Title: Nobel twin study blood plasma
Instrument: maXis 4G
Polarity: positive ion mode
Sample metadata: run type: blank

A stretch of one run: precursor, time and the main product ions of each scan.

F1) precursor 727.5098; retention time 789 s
184.0734 100
727.5022 95
685.4362 54
686.4323 41
725.5729 29
125.0003 19
725.3657 16
543.4854 16
192.9878 15
229.0836 14

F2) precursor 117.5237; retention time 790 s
76.9335 100

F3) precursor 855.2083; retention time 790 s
855.2079 100
809.0078 54
236.9617 26
266.9998 20
356.0769 20
215.9157 19
445.1309 18
409.2093 17
328.0218 17
80.9525 16

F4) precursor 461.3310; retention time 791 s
461.3320 100
193.0169 53
211.0253 34
227.0289 33
225.0451 31
209.0069 30
207.0333 27
419.0577 25
209.0303 22
192.0854 22

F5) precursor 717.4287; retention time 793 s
497.2815 100
717.4293 92
498.2855 41
715.6082 36
714.4606 32
257.1253 25
80.9479 22
442.2233 19
140.0679 18
149.9625 18

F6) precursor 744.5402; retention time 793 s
744.5355 100
573.3887 37
251.0965 31
281.0468 28
160.0832 23
261.0696 23
80.9418 22
241.0646 22
742.5509 21
162.0962 20

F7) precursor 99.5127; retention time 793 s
97.0105 100
88.0053 35
89.0010 17
78.9997 16
98.0069 10
96.0104 8
89.8789 6
89.0516 3

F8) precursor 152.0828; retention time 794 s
152.0816 100
124.0904 33
111.0908 15
134.9937 14
134.0546 12
111.0482 11
133.0755 11
92.9039 10
134.0741 10
125.1096 9

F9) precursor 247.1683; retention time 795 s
124.0871 100
247.1662 21
80.9479 17
107.9672 15
125.0868 9
107.0615 9
223.0005 9
141.0563 7
223.0499 6
204.8691 6

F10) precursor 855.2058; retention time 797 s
855.2018 100
355.0686 19
372.1074 15
356.0732 15
809.0079 15
371.1014 13
373.1018 12
225.0434 11
446.1189 11
300.0629 10

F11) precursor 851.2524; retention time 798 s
808.0001 100
355.0711 65
371.1028 50
285.0108 27
299.0611 27
359.0287 24
808.9964 20
356.0741 19
445.1246 19
225.0438 16

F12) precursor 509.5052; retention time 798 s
509.5109 100
254.2512 90
282.2840 57
281.2985 34
283.2823 23
299.3126 19
226.2193 19
255.2468 15
253.2621 12
507.3036 11

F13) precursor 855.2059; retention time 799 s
855.2070 100
371.1041 18
373.0999 16
355.0712 13
357.0708 12
446.1165 12
299.0624 12
372.1067 12
356.0710 10
447.1202 9

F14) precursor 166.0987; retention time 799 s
166.0987 100
124.0870 34
125.0800 14
84.0473 13
148.0824 8
91.0561 7
123.0795 6
149.0666 5
164.0896 5
83.0627 5

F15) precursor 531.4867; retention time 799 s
531.4839 100
282.2795 40
119.0868 10
529.3419 9
529.4786 8
211.0954 8
514.2792 7
479.2469 7
442.0686 7
415.8123 7

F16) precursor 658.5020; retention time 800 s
658.5007 100
153.0049 30
407.2944 26
171.0070 23
546.3713 22
656.5569 22
327.0778 19
655.5593 18
432.2171 17
165.0928 16

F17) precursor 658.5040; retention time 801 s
658.5036 100
546.3787 23
282.2803 22
407.3078 21
171.0155 20
656.5505 16
655.5759 15
456.9324 14
315.0329 14
223.0722 13

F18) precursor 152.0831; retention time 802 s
118.9675 100
133.9324 87
128.9665 72
82.0656 67
124.0732 67
108.0546 64
119.9717 62
142.9410 52
119.9566 48
111.0897 46

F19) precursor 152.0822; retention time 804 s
124.0878 100
118.9683 76
141.0345 45
125.0853 31
110.0621 25
123.0970 24
96.0795 17
135.0575 15
134.0580 11
122.0802 9

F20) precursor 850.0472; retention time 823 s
807.9994 100
809.0036 18
850.0493 13
810.0097 5
675.9678 4
583.9810 4
246.9207 3
247.9324 3

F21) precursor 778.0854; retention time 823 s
693.9897 100
184.0732 84
736.0456 46
778.0878 20
185.1383 15
694.9958 13
297.9399 11
185.0763 11
173.1550 10
235.9761 9

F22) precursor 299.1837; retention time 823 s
299.1852 100
253.1826 14
87.9769 8
182.0865 8
137.1337 7
140.1170 7
297.1569 7
153.1444 6
215.0542 6
148.9902 6

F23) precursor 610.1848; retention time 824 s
355.0709 100
610.1838 84
356.0714 36
299.0614 29
239.0964 27
285.0110 25
221.0861 14
266.9998 13
149.0472 13
281.0508 12

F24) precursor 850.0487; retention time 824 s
808.0010 100
809.0059 16
850.0521 10
299.9268 9
245.9408 8
248.9181 7
655.9758 6
371.1074 5
175.9884 5
675.9640 5

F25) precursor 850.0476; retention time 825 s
808.0001 100
850.0438 15
809.0040 14
675.9750 5
175.9902 5
236.9601 4
807.8915 4
245.9381 4
808.0972 3

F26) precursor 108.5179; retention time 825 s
85.9414 100
106.0197 57
84.9035 30

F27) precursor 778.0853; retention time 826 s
693.9900 100
184.0728 45
736.0402 40
778.0862 18
694.9986 10
125.0018 9
561.9709 9
449.9577 8
429.9576 8
225.9283 8

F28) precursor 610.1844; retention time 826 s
355.0704 100
610.1854 98
299.0631 37
239.0966 35
356.0707 33
285.0100 30
357.0678 20
221.0842 17
267.0003 13
281.0514 13

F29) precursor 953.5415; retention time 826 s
163.1117 100
563.2286 84
619.2933 67
675.3530 51
731.4199 40
564.2317 38
729.2925 32
620.2958 29
205.1222 26
676.3563 25

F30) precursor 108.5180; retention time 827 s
92.0794 100

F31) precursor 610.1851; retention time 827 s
355.0716 100
610.1859 80
285.0095 67
356.0721 46
149.0462 42
239.0951 38
299.0624 33
221.0838 28
267.0005 27
400.9872 27

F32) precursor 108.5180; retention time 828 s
75.4444 100
97.9467 88

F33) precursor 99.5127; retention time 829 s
97.0093 100
78.9942 28
88.0008 27
87.9922 26
98.0045 24

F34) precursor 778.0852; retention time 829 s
693.9919 100
184.0761 69
736.0353 44
107.0839 12
226.9133 11
225.0443 11
778.0904 10
774.6439 10
283.0435 10
235.9738 9

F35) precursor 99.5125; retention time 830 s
97.0104 100
88.0044 90
89.0014 53
87.0055 20
96.0152 15
78.9979 12
81.0578 10

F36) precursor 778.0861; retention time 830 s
184.0741 100
693.9976 64
736.0349 32
693.9389 17
694.9958 17
449.9565 17
185.0772 12
371.0983 10
293.8949 9
521.9584 9

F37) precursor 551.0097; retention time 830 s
536.9984 100
117.9599 38
537.4860 38
537.9837 37
527.9899 36
204.9163 27
193.0146 26
285.0462 25
298.3492 22
115.9640 22

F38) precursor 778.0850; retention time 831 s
693.9891 100
736.0433 38
184.0744 37
694.9910 16
778.0848 12
429.9489 11
185.1393 9
245.9343 8
775.6070 6
371.0981 6

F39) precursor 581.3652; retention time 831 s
581.3664 100
80.9502 18
305.0952 16
579.3453 16
95.0847 15
339.9890 15
127.0374 14
282.8253 14
228.0425 14
107.9660 14

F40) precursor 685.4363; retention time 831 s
685.4355 100
103.0151 17
360.0009 16
261.0628 13
202.1084 12
218.0692 12
371.1936 12
667.5413 12
683.6033 12
97.0670 12

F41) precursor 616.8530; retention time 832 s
259.1697 100
219.1763 27
613.3359 22
413.9834 18
336.1342 17
614.4370 16
227.9286 15
455.9870 15
203.1461 14
205.1111 13

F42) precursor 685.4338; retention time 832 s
682.1346 100
683.1226 94
437.9058 92
104.0121 79
225.0502 79
158.9670 76
351.1855 74
366.1257 74
457.3462 74
638.8495 74

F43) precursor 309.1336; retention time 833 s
309.1294 100
80.9475 27
221.9654 18
82.9446 17
140.9598 17
109.1041 13
160.9856 12
286.0076 12
197.1016 11
193.1199 10

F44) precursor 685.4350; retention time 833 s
685.4324 100
205.0221 16
137.0089 13
295.1437 11
655.2258 11
80.9459 11
133.9769 11
465.7709 10
683.2945 10
281.8434 10

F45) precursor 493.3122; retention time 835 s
493.3173 100
80.9483 10
491.2928 9
460.8962 7
239.1676 7
279.2409 7
85.0999 7
353.2147 7
269.0011 6
315.1467 6

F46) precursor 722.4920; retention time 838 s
685.4373 100
663.4558 38
686.4391 27
495.2685 20
439.2063 18
664.4563 17
551.3295 11
327.0785 9
496.2714 7
383.1419 7

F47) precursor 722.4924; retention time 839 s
685.4376 100
686.4420 30
663.4560 30
495.2674 17
551.3303 16
664.4555 15
383.1407 12
327.0785 11
439.2057 8
607.3954 7

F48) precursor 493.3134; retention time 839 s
493.3116 100
80.9444 20
455.3047 12
173.0248 11
158.9712 11
353.2630 9
247.1363 9
347.7763 9
318.7885 9
336.0407 9

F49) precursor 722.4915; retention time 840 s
685.4365 100
686.4412 29
663.4525 27
495.2670 23
551.3279 13
664.4658 10
327.0797 9
439.2073 8
496.2688 7
607.3931 7

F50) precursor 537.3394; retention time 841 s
537.3430 100
282.2837 38
299.3131 16
283.2796 11
463.0986 8
214.8928 8
154.0410 8
452.5424 8
366.0543 7
406.3469 7

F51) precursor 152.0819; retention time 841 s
152.0849 100
118.9686 31
109.0792 19
133.9314 18
125.0874 17
110.0766 15
136.0404 13
86.1117 11
122.0859 11
134.0986 11

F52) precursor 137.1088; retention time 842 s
137.1062 100
120.0566 74
122.0864 72
121.0832 67
93.0666 55
110.0614 55
120.0195 54
79.0210 41
109.0769 33

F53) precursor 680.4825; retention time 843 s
663.4552 100
495.2622 73
383.1384 56
496.2648 48
439.2020 46
608.3974 38
664.4535 36
551.3269 33
440.2057 29
677.6721 28

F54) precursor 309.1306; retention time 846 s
309.1284 100
80.9481 27
307.1626 25
82.9444 18
190.9060 11
179.0692 9
265.1027 9
307.0969 8
133.0895 8
156.9904 8

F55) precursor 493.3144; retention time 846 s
493.3186 100
158.9696 14
361.3335 11
164.1543 10
491.2497 10
267.1243 10
337.8029 9
490.4286 8
253.1387 8
407.9326 8

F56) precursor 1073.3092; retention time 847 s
299.0594 100
355.0722 90
357.0638 70
371.1055 59
445.1177 55
285.0126 45
446.1193 44
282.0542 42
359.0309 38
361.0264 32

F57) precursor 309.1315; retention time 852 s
309.1314 100
193.0750 14
307.1589 14
82.9456 11
111.1168 9
194.0951 8
175.0988 8
265.8554 8
207.1148 8
138.8999 8

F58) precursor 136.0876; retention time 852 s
136.0851 100
109.0792 13

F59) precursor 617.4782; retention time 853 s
559.5207 100
560.5222 48
82.9457 12
561.5166 10
342.0771 7
489.0455 7
448.9728 6
560.1592 6
217.2000 6
252.9243 6

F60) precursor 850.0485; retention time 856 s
808.0010 100
850.0576 32
809.0114 27
559.5162 15
227.9280 11
371.1003 11
246.9215 7
319.9305 7
563.9694 6
245.9355 6
